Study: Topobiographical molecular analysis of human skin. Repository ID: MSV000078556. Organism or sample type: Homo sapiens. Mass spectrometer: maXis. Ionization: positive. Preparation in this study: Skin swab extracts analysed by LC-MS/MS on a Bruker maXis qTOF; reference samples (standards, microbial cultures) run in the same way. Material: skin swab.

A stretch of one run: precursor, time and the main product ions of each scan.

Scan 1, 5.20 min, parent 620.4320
415.2323:999 585.3276:817 397.2204:676 125.0950:485 567.3134:435 227.1255:406 337.1030:394 416.2357:357 586.3270:290 617.3440:220

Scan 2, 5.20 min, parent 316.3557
149.0596:999 105.0334:190 106.0872:120 150.0644:113 188.9056:49 314.3195:46 288.1566:40 298.3070:39 133.1487:37 147.1150:37

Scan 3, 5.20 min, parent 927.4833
247.1463:999 181.0986:986 687.3124:949 447.2168:849 507.2354:799 627.2760:674 195.1108:662 167.0828:637 925.3740:599 117.0678:587

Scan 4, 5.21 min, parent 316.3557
149.0594:999 150.0618:295 105.0334:220 106.0867:116 314.3206:40 279.2300:38 291.1817:34 314.1797:34 163.0756:32 243.2166:32

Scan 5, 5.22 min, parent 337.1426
335.2188:999 149.0578:145 234.1794:93 329.1118:93 331.1673:93 246.1089:90 253.1252:90 275.2006:90 247.2103:86 206.1562:83

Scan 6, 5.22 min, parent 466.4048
464.3256:999 293.2038:804 307.1746:755 202.0659:707 91.0570:682 133.0661:682 211.1647:658 308.1126:658 171.0797:634 383.7223:634

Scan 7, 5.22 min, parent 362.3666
163.0769:999 105.0336:378 164.0792:180 344.3163:140 345.3172:140 324.2903:106 326.3095:100 342.3047:100 128.0661:74 131.0874:74

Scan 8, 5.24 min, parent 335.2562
333.1993:999 150.0623:980 106.0373:788 321.2495:519 105.0343:500 239.1095:500 202.0858:480 284.1678:461 288.2241:461 132.9698:442

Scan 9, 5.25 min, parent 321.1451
133.0638:999 176.0821:979 147.0811:771 151.0769:544 319.1893:524 185.0989:514 145.0637:475 259.1654:455 177.0909:396 230.1314:396

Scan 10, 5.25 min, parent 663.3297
321.1079:999 322.1087:653 365.1339:399 661.3871:270 105.0335:110 272.1321:110 256.2252:106 363.1743:106 179.1378:95 314.0424:95

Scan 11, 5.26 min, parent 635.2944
321.1093:999 559.2756:425 322.1135:358 319.1896:274 259.1711:224 337.1085:201 633.3425:137 619.4286:122 119.0834:119 143.0819:117

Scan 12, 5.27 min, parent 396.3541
241.1456:999 394.2943:892 184.1533:538 253.1475:538 365.2979:538 281.1705:523 280.1351:446 307.0563:446 217.1893:431 346.0901:431

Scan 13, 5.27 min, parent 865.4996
155.0702:999 111.0431:184 173.0810:180 217.1078:142 156.0731:82 127.0751:71 433.2064:51 821.3926:41 389.1756:38 113.0623:37

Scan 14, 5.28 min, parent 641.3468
129.0683:999 199.1467:650 117.0685:625 119.0819:553 157.1015:553 167.1062:517 581.2575:505 131.0845:493 143.0862:469 639.3267:421

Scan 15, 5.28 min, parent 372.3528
370.2936:999 313.2398:384 357.2181:230 356.2139:208 268.2572:168 357.2623:133 285.0131:115 202.0293:111 271.3324:106 370.6640:106

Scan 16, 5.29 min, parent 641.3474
105.0717:999 129.0683:847 133.1021:652 199.1425:541 365.1407:527 119.0833:500 337.1067:486 385.1257:486 157.1044:430 638.3292:430

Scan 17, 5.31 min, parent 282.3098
252.2681:999 264.2699:755 154.0656:349 253.2677:325 111.0843:302 119.0878:302 163.9955:290 258.7072:290 250.1293:279 163.1488:267

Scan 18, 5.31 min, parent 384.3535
325.2344:999 144.0995:354 193.1264:318 323.2178:301 367.2437:283 194.1288:239 313.2080:239 382.2887:230 223.2108:221 305.0320:221

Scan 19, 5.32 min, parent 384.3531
382.2893:999 323.2178:744 325.2347:660 293.2084:471 326.2399:424 109.1026:386 240.2024:330 159.0825:292 161.1261:292 365.2368:292

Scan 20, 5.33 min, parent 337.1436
335.2196:999 209.1647:119 260.9474:115 292.2448:105 303.1426:105 153.9966:100 160.8209:100 229.0751:100 116.9990:96 117.0700:96

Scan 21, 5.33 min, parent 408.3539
349.2378:999 350.2385:804 247.2061:658 237.9706:633 298.1681:633 123.0522:609 160.9873:609 143.0798:584 235.0841:584 264.1302:584

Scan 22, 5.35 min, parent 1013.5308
593.2725:999 713.3163:887 534.2518:741 773.3339:673 391.2279:640 143.0813:584 473.2245:584 195.1179:527 207.1173:505 1009.4771:494

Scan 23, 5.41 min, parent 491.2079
334.0941:999 105.0339:254 475.1047:156 149.0574:130 267.0565:108 476.1136:107 173.0958:73 335.1043:73 336.0904:66 334.1683:65

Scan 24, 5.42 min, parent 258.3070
163.0749:999 240.2666:777 241.2717:521 105.0320:256 145.0964:248 217.1525:248 109.0984:213 118.0616:196 164.0788:196 227.0842:196

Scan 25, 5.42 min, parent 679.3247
365.1367:999 337.1039:663 366.1412:280 338.1048:117 367.1377:60 339.1065:46 659.3969:43 510.1909:42 531.6351:42 133.0983:36

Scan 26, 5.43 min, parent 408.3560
371.2437:999 406.2257:647 150.9890:422 330.9396:422 350.2463:408 95.0480:394 125.0579:394 165.1663:394 249.2183:366 127.1117:352

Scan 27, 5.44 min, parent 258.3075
163.0762:999 240.2686:621 105.0341:222 175.1422:169 225.1461:157 189.1098:153 149.1341:149 164.0779:133 127.1140:117 192.0860:105

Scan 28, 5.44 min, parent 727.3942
411.2346:999 225.1627:664 345.2047:438 416.0643:391 367.1914:386 129.0690:355 337.1019:345 427.2046:288 724.3627:273 157.0997:263

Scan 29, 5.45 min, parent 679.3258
365.1368:999 337.1039:575 366.1400:313 338.1073:127 523.3199:64 676.3979:55 183.0332:46 515.3683:44 452.7572:42 181.1030:41

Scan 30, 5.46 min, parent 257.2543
163.0757:999 175.1476:905 149.1330:709 161.1303:696 147.1169:593 240.2694:482 109.0993:473 163.1475:464 189.1620:357 105.0337:334
